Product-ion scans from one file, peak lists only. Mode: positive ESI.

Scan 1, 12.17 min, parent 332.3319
332.3356 : 1000 | 240.2729 : 134 | 214.2547 : 129 | 119.0882 : 158

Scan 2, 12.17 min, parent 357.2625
357.2676 : 328 | 357.2646 : 1000 | 357.2617 : 917 | 357.2587 : 191 | 299.2031 : 84
196.0168 : 48 | 111.0443 : 60 | 109.1045 : 108

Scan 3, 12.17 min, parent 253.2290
253.2294 : 1000 | 253.2269 : 560 | 212.2402 : 428 | 210.2259 : 323 | 210.2236 : 338
210.2214 : 189 | 195.2122 : 123 | 183.1528 : 183 | 154.1607 : 159 | 128.1476 : 428
126.1483 : 219 | 123.1210 : 180 | 123.1175 : 791 | 123.1140 : 222

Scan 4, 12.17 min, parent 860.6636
860.6730 : 370 | 860.6637 : 439 | 860.6591 : 407 | 860.6544 : 333 | 858.5973 : 302
858.5556 : 265 | 760.5810 : 328 | 692.3201 : 402 | 632.5747 : 291 | 581.2904 : 270
569.3358 : 254 | 531.3284 : 354 | 519.3759 : 307 | 441.2997 : 455 | 421.2334 : 386
398.2304 : 402 | 345.1644 : 254 | 221.1397 : 439 | 201.2438 : 281 | 200.2430 : 286
177.1147 : 471 | 171.0827 : 392 | 153.0932 : 254 | 141.0941 : 413 | 133.0888 : 1000
125.1015 : 270 | 117.0911 : 323 | 99.1183 : 349

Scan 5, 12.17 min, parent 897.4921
897.5028 : 1000 | 897.4981 : 491 | 897.4933 : 593 | 897.4839 : 195 | 895.8892 : 403
895.5581 : 102 | 895.4210 : 142 | 895.3264 : 190 | 894.5511 : 119 | 894.5464 : 301
894.5416 : 301 | 894.4802 : 305 | 893.5352 : 49 | 892.5388 : 248 | 875.5068 : 128
867.5759 : 221 | 861.2711 : 261 | 850.2274 : 203 | 651.5259 : 226 | 563.4651 : 181
563.1650 : 44 | 484.9255 : 208 | 447.9037 : 354 | 133.0888 : 323

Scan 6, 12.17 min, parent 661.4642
661.4702 : 1000 | 661.4661 : 534 | 659.5208 : 211 | 659.4761 : 235 | 659.4720 : 223
659.4680 : 121 | 658.5796 : 101 | 643.4517 : 259 | 625.4211 : 215 | 599.4785 : 223
584.4684 : 255 | 487.3366 : 336 | 442.3227 : 231 | 397.2314 : 117 | 385.1826 : 263
325.1982 : 255 | 245.2315 : 206 | 213.1113 : 158 | 161.0824 : 320 | 125.1351 : 316
118.0506 : 364 | 99.1183 : 344 | 95.0884 : 235

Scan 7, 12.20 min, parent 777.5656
777.5758 : 1000 | 777.5714 : 229 | 777.5626 : 404 | 777.5582 : 386 | 775.5501 : 79
775.5237 : 16 | 743.4724 : 97 | 743.4465 : 80 | 740.5668 : 111 | 716.4475 : 105
627.4620 : 83 | 609.3737 : 51 | 598.4458 : 88 | 593.4116 : 16 | 593.4039 : 38
476.3097 : 56 | 396.1738 : 103 | 300.1879 : 121 | 265.1375 : 147 | 233.0818 : 47
153.0952 : 129 | 140.0804 : 151 | 133.0888 : 59 | 130.1608 : 128

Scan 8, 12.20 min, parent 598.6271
598.6314 : 1000 | 527.9534 : 7 | 506.5914 : 10 | 461.0656 : 7 | 134.1007 : 11

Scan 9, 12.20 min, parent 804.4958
804.4954 : 620 | 804.4909 : 1000 | 804.4865 : 389 | 789.4702 : 85 | 778.5808 : 62
744.4853 : 107 | 699.4150 : 85 | 683.3928 : 163 | 638.3988 : 155 | 620.4554 : 118
574.3807 : 68 | 442.3094 : 76 | 415.2289 : 200 | 385.7411 : 149 | 294.9351 : 113
225.1314 : 166 | 164.0948 : 259 | 149.0996 : 166 | 135.0870 : 115 | 134.0915 : 403
133.0888 : 251 | 131.0892 : 234 | 131.0873 : 214 | 110.1038 : 96 | 106.0754 : 223
105.0719 : 634 | 105.0703 : 163 | 105.0687 : 304

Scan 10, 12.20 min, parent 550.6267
550.6314 : 1000 | 550.6277 : 315 | 548.6234 : 47 | 416.4727 : 10

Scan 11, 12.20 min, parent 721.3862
721.3965 : 972 | 721.3922 : 857 | 721.3879 : 1000 | 721.3837 : 367 | 721.3795 : 361
719.7845 : 158 | 719.4581 : 130 | 719.4496 : 206 | 719.3479 : 104 | 703.3741 : 155
603.3228 : 215 | 603.3150 : 92 | 565.2220 : 168 | 537.0004 : 155 | 502.1092 : 136
478.8237 : 234 | 418.6524 : 345 | 387.1390 : 70 | 373.1577 : 146 | 366.8564 : 313
337.1901 : 158 | 199.1019 : 209 | 101.0597 : 114

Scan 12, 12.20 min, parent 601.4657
601.4727 : 429 | 601.4688 : 1000 | 601.4650 : 657 | 601.4611 : 172 | 599.5016 : 47
599.4862 : 38 | 599.4630 : 37 | 599.4398 : 33 | 586.3535 : 9 | 567.4332 : 43
559.1147 : 16 | 495.3827 : 21 | 329.1972 : 33 | 293.2116 : 29 | 201.2438 : 33
200.2385 : 61 | 195.1261 : 37 | 95.0853 : 54

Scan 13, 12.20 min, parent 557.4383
557.4457 : 391 | 557.4420 : 1000 | 557.4382 : 557 | 555.4253 : 10 | 554.6919 : 8
525.3822 : 13 | 443.1373 : 11 | 441.2997 : 20 | 441.2963 : 13 | 441.2930 : 21
102.0949 : 20

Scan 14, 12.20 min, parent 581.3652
581.3704 : 401 | 581.3666 : 1000 | 581.3628 : 168 | 581.3590 : 154 | 579.4098 : 107
579.3984 : 100 | 579.3793 : 175 | 579.3604 : 57 | 579.3527 : 159 | 567.3353 : 98
545.3120 : 59 | 544.9725 : 98 | 520.3090 : 127 | 501.3800 : 68 | 451.2645 : 177
413.3794 : 27 | 406.2265 : 73 | 364.2007 : 195 | 171.0641 : 129 | 168.9213 : 177
155.0705 : 184 | 155.0626 : 168 | 145.0673 : 206 | 121.0067 : 25 | 105.0719 : 150

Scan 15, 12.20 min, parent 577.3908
577.3993 : 256 | 577.3955 : 1000 | 577.3917 : 653 | 577.3879 : 160 | 575.4151 : 110
575.2748 : 56 | 560.3896 : 42 | 559.3801 : 96 | 533.0855 : 52 | 530.9751 : 44
522.1093 : 100 | 477.1792 : 179 | 471.3529 : 114 | 467.1117 : 92 | 233.1976 : 106
179.1373 : 156 | 178.1340 : 123 | 177.1273 : 150 | 148.0825 : 110 | 146.9175 : 112

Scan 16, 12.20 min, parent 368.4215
368.4350 : 166 | 368.4320 : 126 | 368.4290 : 1000 | 368.4259 : 735 | 368.4229 : 292
368.3925 : 29 | 368.3865 : 46

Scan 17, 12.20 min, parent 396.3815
396.3846 : 1000 | 355.3794 : 63 | 159.1588 : 60 | 158.1575 : 75 | 158.1536 : 93
142.1265 : 63 | 102.0949 : 83 | 95.0868 : 186

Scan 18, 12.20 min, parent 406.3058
406.3093 : 62 | 406.3029 : 24 | 390.2233 : 77 | 374.9578 : 66 | 367.1894 : 24
359.3346 : 26 | 214.0235 : 22 | 210.0931 : 287 | 210.0908 : 1000 | 210.0885 : 375
195.1239 : 94 | 182.0573 : 73 | 180.0903 : 52 | 170.0590 : 66 | 170.0549 : 78
167.0861 : 87 | 165.0699 : 55 | 149.0301 : 57 | 133.0851 : 89 | 130.0292 : 43
130.0274 : 229 | 130.0256 : 157 | 128.0546 : 58 | 127.0551 : 127 | 127.0534 : 82
127.0516 : 68 | 96.0818 : 44

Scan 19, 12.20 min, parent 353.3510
353.3536 : 394 | 353.3506 : 1000 | 312.3278 : 286 | 211.2077 : 369 | 100.0756 : 360
95.0853 : 365

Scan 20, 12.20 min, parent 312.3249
312.3278 : 1000 | 312.3250 : 256 | 116.1082 : 73 | 102.0918 : 42

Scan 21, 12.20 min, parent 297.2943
297.2900 : 1000 | 256.2687 : 506 | 254.2892 : 494 | 186.2259 : 966

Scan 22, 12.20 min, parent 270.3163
270.3191 : 1000 | 270.3165 : 901 | 186.2259 : 9 | 186.2238 : 25

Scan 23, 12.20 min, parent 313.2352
313.2389 : 671 | 313.2361 : 1000 | 313.2333 : 150 | 167.9984 : 55 | 160.1232 : 43

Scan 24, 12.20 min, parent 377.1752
377.1796 : 1000 | 377.1765 : 294 | 377.1734 : 394 | 337.1698 : 14 | 331.1325 : 15
258.8199 : 65 | 256.8205 : 15 | 203.0367 : 78 | 184.1250 : 69 | 179.9737 : 84
140.9083 : 60 | 132.9867 : 75 | 112.8987 : 111

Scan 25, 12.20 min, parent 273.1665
273.1690 : 1000 | 202.0786 : 55 | 149.0861 : 63 | 111.0476 : 112

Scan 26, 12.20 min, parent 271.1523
271.1564 : 1000 | 271.1538 : 259 | 253.1967 : 99 | 214.0304 : 95 | 209.1276 : 60
195.1129 : 18 | 123.1210 : 114

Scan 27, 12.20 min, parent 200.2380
200.2407 : 773 | 200.2385 : 1000 | 116.1473 : 9 | 116.1456 : 58 | 116.1439 : 54
114.1278 : 6

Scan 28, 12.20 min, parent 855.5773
855.5901 : 245 | 855.5855 : 1000 | 855.5809 : 458 | 855.5762 : 605 | 855.5670 : 158
853.7191 : 187 | 853.6360 : 111 | 853.5621 : 142 | 839.6440 : 116 | 839.5754 : 124
761.5619 : 203 | 735.5481 : 161 | 690.5748 : 124 | 619.2083 : 105 | 513.4219 : 137
464.2744 : 182 | 460.3907 : 171 | 448.4089 : 108 | 420.3225 : 205 | 200.2407 : 145
199.1354 : 142 | 173.1185 : 111 | 131.0855 : 150 | 121.0675 : 237 | 119.0882 : 158
101.0629 : 171 | 95.0498 : 174

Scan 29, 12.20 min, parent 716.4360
716.4433 : 1000 | 716.4391 : 602 | 716.4348 : 377 | 700.4100 : 250 | 699.4234 : 245
699.4108 : 444 | 699.3983 : 209 | 603.3228 : 184 | 595.3533 : 306 | 412.0310 : 979
307.1549 : 316 | 166.0968 : 296 | 122.0589 : 428 | 105.0735 : 311 | 105.0703 : 342
99.0805 : 281

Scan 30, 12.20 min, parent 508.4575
508.4568 : 92 | 493.4431 : 55 | 492.4467 : 42 | 492.4361 : 156 | 492.4291 : 122
491.4372 : 1000 | 491.4302 : 479 | 447.4089 : 92 | 407.3101 : 67 | 343.2294 : 41
341.3407 : 74 | 297.3173 : 47 | 240.1528 : 54 | 239.1547 : 96 | 239.1450 : 68
177.1147 : 50 | 137.1335 : 35 | 133.0888 : 96 | 130.1662 : 75 | 116.9731 : 64
97.1022 : 63 | 95.0853 : 70

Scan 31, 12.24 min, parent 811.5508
811.5613 : 1000 | 811.5569 : 518 | 811.5524 : 351 | 811.5479 : 234 | 811.5433 : 527
809.5413 : 99 | 809.5323 : 63 | 796.5101 : 252 | 772.5209 : 126 | 771.4891 : 50
716.5575 : 126 | 695.4713 : 239 | 637.3931 : 81 | 553.3454 : 194 | 510.2758 : 270
471.2431 : 203 | 395.2496 : 257 | 177.1147 : 162 | 173.1227 : 369 | 133.1034 : 504
133.0851 : 234 | 101.0613 : 419 | 101.0597 : 324

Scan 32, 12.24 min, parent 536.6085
536.6269 : 149 | 536.6232 : 486 | 536.6196 : 1000 | 536.6159 : 840 | 536.6122 : 514
536.0999 : 139

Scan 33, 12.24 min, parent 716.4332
716.4433 : 545 | 716.4391 : 190 | 716.4348 : 486 | 716.4306 : 338 | 701.2133 : 144
699.4067 : 80 | 699.4025 : 167 | 699.3941 : 82 | 547.0367 : 82 | 403.2349 : 83
353.2259 : 83 | 350.7237 : 89 | 280.1844 : 91 | 173.0998 : 86 | 133.1034 : 93
133.0870 : 140 | 133.0851 : 88 | 129.0939 : 87 | 121.0658 : 149 | 121.0640 : 87
121.0623 : 88 | 117.0928 : 81 | 106.0770 : 93 | 106.0754 : 82 | 105.0735 : 277
105.0719 : 1000 | 105.0703 : 432 | 105.0687 : 150

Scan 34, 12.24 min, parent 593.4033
593.4116 : 214 | 593.4077 : 1000 | 593.4039 : 914 | 593.4000 : 320 | 593.3962 : 471
591.4346 : 147 | 591.4230 : 106 | 591.3808 : 125 | 573.8809 : 20 | 535.4049 : 137
535.4012 : 100 | 534.8566 : 20 | 527.4017 : 102 | 516.3982 : 139 | 509.3980 : 120
478.3501 : 86 | 408.2451 : 100 | 394.2951 : 98 | 299.2249 : 86 | 228.2100 : 157
211.0998 : 190 | 174.0909 : 90 | 130.1626 : 198 | 113.1306 : 127 | 97.1006 : 118

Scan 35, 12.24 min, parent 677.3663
677.3747 : 221 | 677.3705 : 1000 | 677.3665 : 759 | 677.3624 : 420 | 677.3582 : 362
675.6935 : 96 | 675.2911 : 84 | 671.9484 : 46 | 658.3930 : 61 | 645.4615 : 41
629.3040 : 117 | 618.3356 : 38 | 609.3307 : 91 | 515.2533 : 49 | 513.1928 : 69
491.9874 : 44 | 471.2328 : 68 | 443.1540 : 46 | 412.2652 : 58 | 350.8894 : 135
184.1121 : 103 | 180.1073 : 171 | 178.1193 : 72 | 156.0797 : 97 | 155.0666 : 89
133.0870 : 106 | 128.0457 : 110 | 98.9201 : 91

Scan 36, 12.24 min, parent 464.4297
464.4276 : 120 | 464.4242 : 148 | 449.4167 : 92 | 448.4290 : 82 | 448.4189 : 152
448.4156 : 156 | 448.4122 : 496 | 448.4089 : 94 | 448.4055 : 142 | 447.4958 : 92
447.4123 : 208 | 447.4089 : 627 | 447.4056 : 1000 | 447.3955 : 170 | 431.2590 : 99
419.3220 : 80 | 385.3750 : 92 | 275.1628 : 118 | 195.1284 : 254 | 195.1239 : 354
159.9712 : 112 | 149.0263 : 84 | 149.0243 : 102 | 127.1496 : 178 | 122.1043 : 99
97.1069 : 96 | 95.0868 : 98 | 95.0683 : 118

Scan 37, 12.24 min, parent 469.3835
469.3891 : 1000 | 469.3856 : 166 | 407.3898 : 27 | 155.1099 : 19 | 109.1028 : 20

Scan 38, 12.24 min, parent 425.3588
425.3625 : 1000 | 425.3592 : 342 | 422.7624 : 17 | 386.1758 : 21 | 383.1725 : 26
367.1894 : 31 | 358.1553 : 16 | 343.1972 : 21 | 196.1230 : 12 | 147.0842 : 23
123.1192 : 23

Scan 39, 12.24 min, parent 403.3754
390.2296 : 218 | 390.2264 : 1000 | 390.2233 : 896 | 390.2202 : 467 | 328.2030 : 107
304.2427 : 76 | 151.0976 : 74 | 135.0521 : 74 | 134.0897 : 53 | 119.0917 : 96
119.0900 : 74 | 119.0882 : 202 | 119.0865 : 264 | 107.0787 : 130 | 103.0552 : 135
103.0536 : 166

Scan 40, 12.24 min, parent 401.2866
401.2920 : 1000 | 401.2889 : 710 | 401.2857 : 186 | 300.1688 : 42 | 199.0796 : 42
199.0774 : 39 | 191.1315 : 39 | 157.1357 : 30 | 127.0783 : 23 | 100.1151 : 59

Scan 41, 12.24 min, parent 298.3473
298.3509 : 1000 | 298.3481 : 663 | 298.3454 : 162 | 186.2324 : 50 | 186.2259 : 71
117.1047 : 25 | 103.1339 : 64

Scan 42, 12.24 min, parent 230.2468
230.2485 : 912 | 230.2461 : 1000 | 212.2402 : 163

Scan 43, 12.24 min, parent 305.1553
305.1585 : 1000 | 305.1558 : 448 | 305.1530 : 175 | 289.1291 : 33 | 273.0959 : 31
156.9991 : 71

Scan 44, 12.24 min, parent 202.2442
202.2471 : 1000 | 117.1492 : 667 | 116.1473 : 459 | 116.1439 : 495

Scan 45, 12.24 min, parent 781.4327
781.4407 : 301 | 781.4319 : 665 | 781.4275 : 1000 | 781.4231 : 852 | 694.2049 : 307
612.2208 : 74 | 423.7832 : 62 | 113.0986 : 233 | 98.9217 : 278

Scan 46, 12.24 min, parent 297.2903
297.2927 : 1000 | 256.2687 : 188 | 256.2662 : 439 | 254.2867 : 849 | 213.1990 : 273
187.2279 : 229 | 186.2259 : 295 | 186.2238 : 103 | 102.1301 : 188 | 98.1108 : 262

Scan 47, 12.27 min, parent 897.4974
897.5076 : 337 | 897.5028 : 916 | 897.4981 : 1000 | 897.4933 : 674 | 897.4886 : 168
895.5439 : 137 | 894.5511 : 123 | 892.5388 : 70 | 860.4180 : 291 | 859.0326 : 372
732.3030 : 95 | 700.4435 : 182 | 685.0090 : 151 | 660.0403 : 182 | 636.1808 : 126
615.4782 : 119 | 507.3635 : 235 | 480.6998 : 105 | 464.3731 : 46 | 443.3004 : 274
441.2930 : 221 | 351.1766 : 182 | 314.8071 : 253 | 227.1680 : 326 | 199.1532 : 119
199.1354 : 551 | 148.0863 : 239 | 135.0925 : 225

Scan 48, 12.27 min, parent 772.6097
772.6175 : 502 | 772.6132 : 1000 | 772.6088 : 805 | 770.5764 : 415 | 770.5369 : 287
756.5942 : 292 | 755.5601 : 231 | 636.5236 : 344 | 529.2723 : 318 | 473.2692 : 236
472.2213 : 215 | 375.2486 : 538 | 303.2787 : 220 | 253.2898 : 333 | 227.1299 : 297
221.1397 : 374 | 177.1189 : 292 | 155.1807 : 308 | 141.1673 : 323 | 140.1534 : 405
134.0897 : 379 | 133.0906 : 354 | 133.0888 : 554 | 133.0870 : 779 | 123.1157 : 487
115.0803 : 359 | 107.0853 : 338 | 99.0805 : 400

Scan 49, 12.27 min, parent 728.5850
728.5916 : 250 | 728.5873 : 1000 | 728.5831 : 428 | 726.5328 : 218 | 726.4987 : 163
713.5150 : 298 | 711.5620 : 155 | 710.5422 : 167 | 709.5400 : 254 | 709.5274 : 341
709.5232 : 143 | 511.4008 : 270 | 473.4240 : 159 | 455.3051 : 187 | 455.2883 : 179
443.3137 : 286 | 419.3252 : 341 | 411.2423 : 234 | 185.1213 : 270 | 149.9827 : 353
135.1182 : 230 | 133.0888 : 242 | 133.0870 : 238 | 125.0980 : 258 | 121.1040 : 175
117.0911 : 401 | 117.0705 : 250 | 97.1038 : 222

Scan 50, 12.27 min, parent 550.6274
550.6351 : 477 | 550.6314 : 1000 | 550.6277 : 192 | 298.3563 : 17

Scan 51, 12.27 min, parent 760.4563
760.4634 : 671 | 760.4590 : 428 | 760.4547 : 344 | 760.4503 : 202 | 758.4470 : 123
744.5931 : 131 | 743.4379 : 131 | 733.4196 : 164 | 731.3583 : 121 | 585.3245 : 151
574.3693 : 166 | 550.3830 : 127 | 340.7104 : 135 | 329.9489 : 240 | 149.1111 : 137
148.0883 : 170 | 147.0823 : 192 | 133.0870 : 448 | 131.0892 : 146 | 121.0658 : 156
121.0640 : 172 | 106.0754 : 162 | 106.0738 : 137 | 105.0752 : 182 | 105.0719 : 837
105.0703 : 1000 | 105.0687 : 170 | 103.0777 : 121

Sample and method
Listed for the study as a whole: Penicillium atramentosum, Vibrio cholerae O1 biovar El Tor
Instrument: timsTOF fleX
Preparation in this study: LC-TIMS-MS/MS and MALDI-TIMS-qTOF imaging on a timsTOF fleX; samples at 1 mg/mL in methanol.
Sample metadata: method: timsTOF fleX
Data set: TIMSCONVERT Raw Data LC-TIMS-MS/MS MALDI-TIMS-qTOF-DD MAALDI-TIMS-qTOF-IMS
Keywords: timsconvert, penicillium, vibrio cholerae
